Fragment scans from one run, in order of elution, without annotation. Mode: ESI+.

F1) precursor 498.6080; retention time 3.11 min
tall (> 50 %): 498.6047, 496.5991, 398.3412, 251.0824, 177.1129, 133.0869
medium (10–50 %): 496.9346, 496.3107, 481.2577, 416.3565, 277.0995, 240.1146, 233.0703, 221.1401, 207.0546, 188.1060, 144.0780, 138.0328

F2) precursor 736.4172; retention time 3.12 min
tall (> 50 %): 736.4158
short (≤ 10 %): 734.9038, 734.4228, 733.9144, 733.4096, 657.3525, 309.1910, 283.1756, 221.1400, 210.1183, 188.1056, 178.1183, 177.1139, 175.0969, 166.0899, 144.0784, 133.0870, 89.0599

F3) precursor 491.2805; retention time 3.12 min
tall (> 50 %): 177.1148, 133.0868
medium (10–50 %): 479.2439, 474.3577, 463.2531, 435.2272, 393.2128, 283.1718, 277.0951, 251.0778, 221.1415, 207.0556, 178.1175, 174.0752, 147.0450, 144.0773, 134.0877, 89.0608

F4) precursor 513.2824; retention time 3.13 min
tall (> 50 %): 513.2802
medium (10–50 %): 511.6075, 511.2734, 251.0839, 233.0712, 188.1038, 177.1124, 133.0868
short (≤ 10 %): 481.2576, 367.1440, 283.1785, 277.0998, 221.1408, 207.0547, 166.0892, 144.0797

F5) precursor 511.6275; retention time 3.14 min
tall (> 50 %): 177.1147, 133.0868
medium (10–50 %): 321.1248, 277.0960, 251.0808, 233.0693, 221.1388, 218.1022, 210.1184, 207.0552, 196.0862, 188.1040, 174.0739, 166.0913, 152.0599, 147.0402, 144.0779, 89.0616

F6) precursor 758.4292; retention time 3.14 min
tall (> 50 %): 758.4292
short (≤ 10 %): 756.4278, 755.9236, 755.4215, 283.1765, 232.1330, 221.1408, 210.1158, 188.1030, 177.1138, 166.0915, 144.0782, 133.0865, 89.0612

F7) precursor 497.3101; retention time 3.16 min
tall (> 50 %): 177.1132, 133.0876
medium (10–50 %): 481.2594, 437.2365, 393.2080, 349.1882, 305.1534, 221.1396, 102.0688, 89.0588
short (≤ 10 %): 438.2369, 391.1942, 287.1468, 261.1302, 259.1180, 199.0959, 159.1062, 131.0706

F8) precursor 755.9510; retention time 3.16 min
tall (> 50 %): 177.1142, 133.0870
medium (10–50 %): 613.3389, 283.1772, 265.1628, 232.1254, 221.1405, 188.1056, 178.1187, 175.0950, 166.0913, 89.0610
short (≤ 10 %): 701.4004, 287.1466, 243.1226, 210.1143, 199.0930, 144.0780

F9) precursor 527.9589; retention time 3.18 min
tall (> 50 %): 527.9561
medium (10–50 %): 526.2861, 525.9532, 177.1130, 133.0870
short (≤ 10 %): 525.2877, 277.0962, 251.0801, 233.0732, 221.1390, 188.1049, 166.0921, 160.0475, 144.0770

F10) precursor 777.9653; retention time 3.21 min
tall (> 50 %): 177.1140, 133.0871
medium (10–50 %): 221.1426, 175.0990, 144.0782, 89.0601
short (≤ 10 %): 622.0439, 374.1776, 283.1795, 265.1710, 239.1470, 210.1170, 199.0999, 168.1095, 166.0921, 155.1007, 134.0960, 124.0803

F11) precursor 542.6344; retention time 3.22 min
tall (> 50 %): 542.6329
medium (10–50 %): 540.9616, 540.6277, 177.1132, 133.0868
short (≤ 10 %): 525.2869, 277.0952, 251.0805, 232.1296, 221.1390, 207.0557, 188.1035, 166.0914, 144.0785, 89.0599

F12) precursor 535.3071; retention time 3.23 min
tall (> 50 %): 177.1137, 133.0863
medium (10–50 %): 525.2888, 437.2358, 419.2257, 393.2130, 375.1966, 347.1710, 283.1757, 277.0962, 221.1411, 199.0954, 196.0880, 188.1044, 174.0747, 166.0915, 144.0780, 89.0606

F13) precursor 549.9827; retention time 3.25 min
tall (> 50 %): 177.1134, 133.0869
medium (10–50 %): 525.2855, 437.2370, 393.2103, 349.1880, 331.1742, 221.1399, 199.0955, 188.1035, 166.0905, 144.0794, 89.0614
short (≤ 10 %): 479.2448, 419.2247, 391.1946, 287.1450, 239.1525

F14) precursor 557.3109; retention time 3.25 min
tall (> 50 %): 557.3073
medium (10–50 %): 555.6375, 555.3036, 133.0869
short (≤ 10 %): 419.2262, 375.2048, 277.1003, 251.0813, 232.1288, 221.1400, 210.1197, 188.1048, 177.1137, 166.0916, 144.0774

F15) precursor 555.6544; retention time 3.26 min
tall (> 50 %): 177.1132, 144.0788, 133.0870
medium (10–50 %): 277.0960, 251.0797, 232.1302, 221.1406, 210.1170, 188.1047, 166.0922, 160.0470, 138.0342, 89.0607

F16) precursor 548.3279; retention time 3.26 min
tall (> 50 %): 177.1140, 133.0869
medium (10–50 %): 525.2865, 437.2329, 331.1745, 283.1758, 221.1394, 210.1181, 196.0896, 188.1048, 174.0735, 166.0914, 144.0781, 89.0610
short (≤ 10 %): 481.2632, 349.1834, 309.1923, 199.0957

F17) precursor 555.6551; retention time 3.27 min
tall (> 50 %): 177.1146, 166.0922, 133.0881
medium (10–50 %): 437.2333, 419.2232, 277.0970, 251.0788, 240.1138, 233.0703, 221.1408, 218.0996, 210.1189, 188.1039, 174.0713, 160.0475, 147.0386, 144.0787, 89.0609

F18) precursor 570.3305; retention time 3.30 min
tall (> 50 %): 177.1133, 166.0924, 144.0782, 133.0868
medium (10–50 %): 251.0813, 221.1398, 210.1170, 188.1044, 174.0732, 89.0613

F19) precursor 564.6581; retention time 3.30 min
tall (> 50 %): 177.1129, 133.0867
medium (10–50 %): 525.2860, 331.1737, 283.1770, 221.1398, 199.0954, 188.1051, 166.0912, 144.0791, 102.0701, 89.0609
short (≤ 10 %): 481.2609, 243.1200, 210.1176, 178.1162, 175.0997, 174.0735

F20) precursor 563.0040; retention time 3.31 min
tall (> 50 %): 177.1129, 133.0867
medium (10–50 %): 283.1764, 221.1398, 174.0738, 166.0903, 144.0785, 89.0611
short (≤ 10 %): 525.2886, 435.2216, 393.2090, 331.1776, 315.1691, 199.0955, 196.0878, 188.1042, 178.1177, 139.0539

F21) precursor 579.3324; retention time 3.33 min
tall (> 50 %): 177.1138, 133.0864
medium (10–50 %): 569.3128, 481.2597, 283.1751, 221.1392, 210.1192, 188.1042, 166.0919, 144.0781, 131.0692, 89.0607
short (≤ 10 %): 393.2114, 243.1212, 232.1293, 199.0951, 178.1165, 174.0730

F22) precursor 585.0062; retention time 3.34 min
tall (> 50 %): 177.1134, 133.0866
medium (10–50 %): 569.3139, 558.0164, 507.2773, 437.2383, 283.1791, 277.0973, 232.1315, 221.1409, 210.1207, 188.1058, 166.0928, 152.0616, 144.0785, 89.0612

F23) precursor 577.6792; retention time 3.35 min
tall (> 50 %): 177.1135, 133.0867
medium (10–50 %): 221.1394, 102.0691, 89.0600
short (≤ 10 %): 569.3074, 393.2104, 283.1761, 239.1487, 178.1163, 175.0981, 166.0897, 144.0773, 131.0695, 124.0824, 117.0905, 115.0785, 113.0588

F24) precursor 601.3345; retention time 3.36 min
tall (> 50 %): 601.3348
medium (10–50 %): 599.6607, 599.3295, 177.1136, 133.0867
short (≤ 10 %): 375.2017, 283.1749, 232.1308, 221.1397, 210.1174, 204.0721, 188.1044, 166.0918, 144.0784, 89.0608

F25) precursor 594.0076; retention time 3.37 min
tall (> 50 %): 177.1134, 133.0871
medium (10–50 %): 300.1836, 283.1760, 221.1398, 199.0959, 196.0888, 188.1040, 166.0929, 144.0793, 89.0607
short (≤ 10 %): 525.2890, 470.2642, 463.2462, 437.2372, 393.2122, 232.1317, 178.1165

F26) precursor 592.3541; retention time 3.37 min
tall (> 50 %): 177.1137, 133.0871
medium (10–50 %): 283.1765, 221.1404, 188.1043, 166.0898, 144.0779, 89.0603
short (≤ 10 %): 525.2926, 470.2651, 463.2427, 437.2401, 393.2109, 331.1736, 300.1839, 299.1701, 174.0750, 131.0720

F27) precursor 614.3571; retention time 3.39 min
tall (> 50 %): 177.1142, 133.0869
medium (10–50 %): 435.2167, 283.1758, 232.1296, 221.1393, 210.1189, 196.0861, 188.1042, 166.0914, 144.0780, 89.0601

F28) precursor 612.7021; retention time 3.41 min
tall (> 50 %): 177.1154, 133.0870
medium (10–50 %): 283.1725, 221.1415, 188.1063, 166.0929, 144.0787, 134.0908, 89.0608, 87.0465
short (≤ 10 %): 569.3207, 525.2866, 435.2197, 393.2065, 349.1820, 210.1199, 178.1196, 131.0700

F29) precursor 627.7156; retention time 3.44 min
tall (> 50 %): 625.0346, 177.1143, 144.0786, 133.0871
medium (10–50 %): 624.0356, 614.3381, 525.2925, 393.2077, 283.1764, 221.1373, 210.1203, 199.0941, 188.1050, 178.1164, 175.0931, 166.0942, 134.0863, 89.0602

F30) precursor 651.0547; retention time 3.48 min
tall (> 50 %): 177.1120, 133.0862
medium (10–50 %): 437.2343, 419.2208, 309.1942, 283.1724, 243.1294, 221.1386, 199.0960, 166.0897, 131.0725, 89.0614
short (≤ 10 %): 602.0181, 481.2653, 479.2403, 305.1593, 174.0686, 144.0813

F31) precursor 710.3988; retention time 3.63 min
tall (> 50 %): 710.3892
medium (10–50 %): 708.4398, 585.3033, 460.2162, 293.1339, 180.1054
short (≤ 10 %): 708.3811, 587.3080, 586.3120, 584.3510, 584.3053, 583.3484, 461.2221, 398.1768, 379.1176, 293.2079, 155.0742, 120.0826

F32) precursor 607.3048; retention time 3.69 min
tall (> 50 %): 571.3243, 446.2409
medium (10–50 %): 572.3324, 481.1355, 480.1279, 449.2591, 448.2528, 447.2474, 323.1738, 322.1651, 321.1575, 315.0541, 148.0735
short (≤ 10 %): 573.3359, 482.1308, 462.2051, 202.0864, 166.0912

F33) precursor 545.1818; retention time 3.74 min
tall (> 50 %): 300.1826, 299.1768
medium (10–50 %): 545.1778, 527.1652, 510.1668, 509.1582, 425.2652, 424.2599, 389.1006, 377.1015, 269.0423
short (≤ 10 %): 543.3297, 528.1766, 390.1037, 301.1946, 257.0498, 227.1536, 133.0667

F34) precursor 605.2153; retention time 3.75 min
tall (> 50 %): 480.1291
medium (10–50 %): 481.1340, 315.0515, 166.0880
short (≤ 10 %): 603.3400, 482.1353, 470.2505, 466.2287, 453.2195, 405.7816, 339.2165, 291.1692, 289.2255, 239.1165, 224.0903, 209.0813, 197.1306, 178.0924

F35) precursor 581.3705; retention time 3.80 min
tall (> 50 %): 424.2601, 423.2475, 300.1850
medium (10–50 %): 550.3479, 549.3404, 426.2743, 425.2595, 422.2491, 299.1756, 257.1684, 168.1047
short (≤ 10 %): 579.3372, 551.3445, 547.3237, 394.2140, 301.1885, 285.1604, 180.0993

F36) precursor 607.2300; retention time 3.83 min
tall (> 50 %): 315.0499
medium (10–50 %): 465.2237, 464.2195, 316.0563, 301.1558, 180.1021, 168.1031
short (≤ 10 %): 590.3035, 589.3010, 480.1289, 466.2296, 421.2398, 406.2108, 392.1978, 348.2052, 299.1389, 293.1896, 231.1154

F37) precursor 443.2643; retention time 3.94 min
tall (> 50 %): 343.1692, 299.1729, 126.0912
medium (10–50 %): 441.2362, 354.1045, 331.1700, 310.1304, 210.0982, 180.1055, 178.0800, 159.1146, 149.1382, 145.1021, 139.0768, 136.0781, 123.0799, 96.0871

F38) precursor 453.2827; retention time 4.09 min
tall (> 50 %): 453.2822
medium (10–50 %): 393.2623
short (≤ 10 %): 417.1550, 416.1482, 352.2573, 351.2526, 351.1166, 325.2478, 255.2148, 241.1916, 232.1613, 189.1650, 187.1506, 180.1028, 166.0853, 161.1289, 145.1013, 130.0622

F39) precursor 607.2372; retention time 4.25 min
tall (> 50 %): 315.0488
medium (10–50 %): 480.1298, 316.0545
short (≤ 10 %): 591.3475, 484.2398, 484.2061, 482.1342, 481.1242, 343.1725, 343.0940, 273.1376, 221.1429, 199.0864, 180.1010, 178.0844, 165.0900, 145.0274, 125.0853

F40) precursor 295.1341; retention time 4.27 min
tall (> 50 %): 121.0647, 107.0509
medium (10–50 %): 173.0609
short (≤ 10 %): 205.1270, 187.0685, 174.0665, 171.0855, 149.0627, 147.0823, 145.0654, 133.0669, 122.0658, 116.0089, 115.0739, 108.0558, 105.0688, 103.0560, 98.9756

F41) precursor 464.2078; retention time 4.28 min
tall (> 50 %): 165.0573
medium (10–50 %): 303.1189, 285.1122, 174.0935, 133.0656
short (≤ 10 %): 446.3638, 445.2920, 294.1180, 287.1986, 187.1473, 180.0614, 179.1067, 166.0662, 163.0846, 155.0954, 151.1140, 145.1052, 137.0608

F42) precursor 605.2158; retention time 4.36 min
tall (> 50 %): 480.1286
medium (10–50 %): 481.1332, 479.1212, 406.0959, 315.0524
short (≤ 10 %): 605.2181, 483.1402, 482.1309, 481.2485, 480.0448, 478.1135, 420.1092, 317.0628, 316.0500, 290.1554, 289.1559, 180.1020, 126.0920

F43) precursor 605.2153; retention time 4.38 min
tall (> 50 %): 480.1283
medium (10–50 %): 481.1324, 315.0504
short (≤ 10 %): 605.2144, 482.1305, 479.1262, 478.1142, 407.0918, 406.0935, 316.0527, 168.1010, 126.0936

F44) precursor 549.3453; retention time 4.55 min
tall (> 50 %): 549.3401, 424.2594, 300.1840
medium (10–50 %): 547.3568, 426.2678, 425.2639, 301.1873, 299.1759, 285.1615, 257.1670
short (≤ 10 %): 547.3162, 423.2449, 394.2122, 364.2406, 258.1706, 187.1290, 180.1014, 126.0939

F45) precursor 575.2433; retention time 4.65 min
tall (> 50 %): 450.1540, 330.0979
medium (10–50 %): 451.1608, 331.0974
short (≤ 10 %): 572.2570, 572.0289, 452.1653, 329.0968, 313.0823, 312.0890, 275.1736, 248.1354, 203.0965, 199.1503, 174.0817, 165.0913, 147.0448, 137.0618

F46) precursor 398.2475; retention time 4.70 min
tall (> 50 %): 142.0308, 133.9750, 115.9626
medium (10–50 %): 396.3290, 362.2304, 340.2247, 290.9352, 289.9751, 247.9347, 225.1652, 207.0883, 164.1432, 151.9845, 147.1220, 128.0768, 116.9708

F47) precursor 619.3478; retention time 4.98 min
tall (> 50 %): 540.0056, 315.1680, 202.0847
medium (10–50 %): 619.3452, 558.0160, 477.9879, 475.9933, 455.9883, 415.9731, 413.9768, 393.9713, 331.9544, 327.1689, 316.1720, 148.0739
short (≤ 10 %): 457.9826, 351.9591, 203.0874

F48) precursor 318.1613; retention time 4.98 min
tall (> 50 %): 224.0615, 180.1035
medium (10–50 %): 242.0714, 240.0560, 206.0518
short (≤ 10 %): 258.0764, 243.0695, 222.0414, 200.0677, 197.0963, 181.1156, 177.0954, 173.1252, 172.0880, 165.0952, 121.0933, 120.0821, 107.0892

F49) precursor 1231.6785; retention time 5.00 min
tall (> 50 %): 635.3118, 510.2264
medium (10–50 %): 1231.6694, 636.3147, 511.2316, 456.2153, 205.1083, 173.0783, 155.0714, 141.0559
short (≤ 10 %): 637.3148, 512.2448, 457.2332, 349.1440, 213.1090, 180.0990, 143.0670, 125.0606

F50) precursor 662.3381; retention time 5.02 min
tall (> 50 %): 341.1867, 121.0654
medium (10–50 %): 342.1895, 203.1201, 202.1126
short (≤ 10 %): 660.4143, 602.0161, 343.1913, 339.2064, 325.1941, 324.1868, 323.1736, 312.1634, 220.1238, 204.1217, 201.1030, 165.0918, 122.0701

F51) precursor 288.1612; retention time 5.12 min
tall (> 50 %): 135.0445
medium (10–50 %): 288.1605, 138.0935, 136.0476
short (≤ 10 %): 191.1107, 189.0931, 166.1203, 161.0983, 161.0639, 155.9925, 145.1050, 140.1105, 133.1063, 133.0229, 131.0498, 115.0613, 95.0867, 91.0525

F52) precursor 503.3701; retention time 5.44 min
tall (> 50 %): 503.3716
medium (10–50 %): 501.3585, 501.3252, 465.2462, 447.2325, 429.2359
short (≤ 10 %): 486.2022, 466.2411, 432.2592, 413.2604, 411.2293, 337.2523, 228.1010, 225.1773, 207.1019, 175.1561, 161.1370, 137.1348

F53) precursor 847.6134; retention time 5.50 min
tall (> 50 %): 413.2649
medium (10–50 %): 458.3244, 457.3294, 414.2659
short (≤ 10 %): 556.3270, 491.3160, 454.2732, 431.2738, 382.3253, 357.2472, 344.1360, 272.1212, 201.1255, 180.1050, 165.0998, 155.0656, 120.0818, 102.0479

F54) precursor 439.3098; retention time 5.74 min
tall (> 50 %): 280.2646
medium (10–50 %): 439.3035, 437.2851, 281.2675
short (≤ 10 %): 437.1890, 379.2833, 297.2372, 297.1674, 245.1602, 199.1521, 194.0788, 189.1677, 177.1626, 173.1324, 166.0976, 119.0906, 109.1012, 95.0863

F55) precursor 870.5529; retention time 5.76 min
tall (> 50 %): 285.2430
medium (10–50 %): 426.2613, 408.2509, 286.2459
short (≤ 10 %): 445.2939, 427.2636, 409.2569, 365.2092, 287.2452, 254.2495, 216.0602, 211.2056, 198.0520, 155.0132

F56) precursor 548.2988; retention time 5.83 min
tall (> 50 %): 548.2986
medium (10–50 %): 530.2853
short (≤ 10 %): 546.3391, 531.2936, 512.2807, 494.0031, 422.2422, 420.1543, 362.1624, 357.2467, 300.1875, 299.1763, 257.1729, 180.1010, 142.0592, 136.1084, 134.1024, 82.0755

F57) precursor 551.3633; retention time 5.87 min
tall (> 50 %): 180.1030, 136.1135
medium (10–50 %): 426.2775, 259.1812
short (≤ 10 %): 427.2766, 301.1903, 300.1787, 299.1738, 260.1861, 252.1625, 181.1069, 137.1195, 134.0991, 126.0939, 124.0763

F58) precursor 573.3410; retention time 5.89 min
tall (> 50 %): 315.1685, 202.0840
medium (10–50 %): 573.3363, 327.1703, 316.1755, 281.1629, 148.0742, 146.0592
short (≤ 10 %): 571.3416, 514.3779, 448.2573, 383.2958, 328.1745, 323.1780, 313.1564, 282.1718, 203.0923, 123.0425

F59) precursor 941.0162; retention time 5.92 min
tall (> 50 %): 187.1096
medium (10–50 %): 209.0908, 188.1103, 129.1043
short (≤ 10 %): 720.3474, 646.3474, 499.2911, 496.3034, 443.2377, 428.2587, 357.2842, 300.1527, 298.1392, 242.1861, 181.0944, 155.0723, 143.1209, 102.0583

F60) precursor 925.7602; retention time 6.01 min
tall (> 50 %): 187.1091
medium (10–50 %): 923.0019, 922.0012, 188.1125, 129.1039
short (≤ 10 %): 529.2471, 499.2906, 472.2246, 465.1514, 448.2594, 435.2666, 316.1543, 299.2510, 298.1471, 254.1598, 209.0927, 200.1347, 141.1008

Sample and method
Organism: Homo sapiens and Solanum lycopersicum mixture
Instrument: maXis
Study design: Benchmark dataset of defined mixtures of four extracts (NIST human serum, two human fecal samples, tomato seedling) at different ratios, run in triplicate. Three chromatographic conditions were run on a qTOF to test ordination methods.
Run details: material: mixture of human serum (NIST SRM 1950), human fecal extracts and tomato seedling extract; extract: 70/30 methanol/water, SPE Oasis HLB; serum percent: 0
Project: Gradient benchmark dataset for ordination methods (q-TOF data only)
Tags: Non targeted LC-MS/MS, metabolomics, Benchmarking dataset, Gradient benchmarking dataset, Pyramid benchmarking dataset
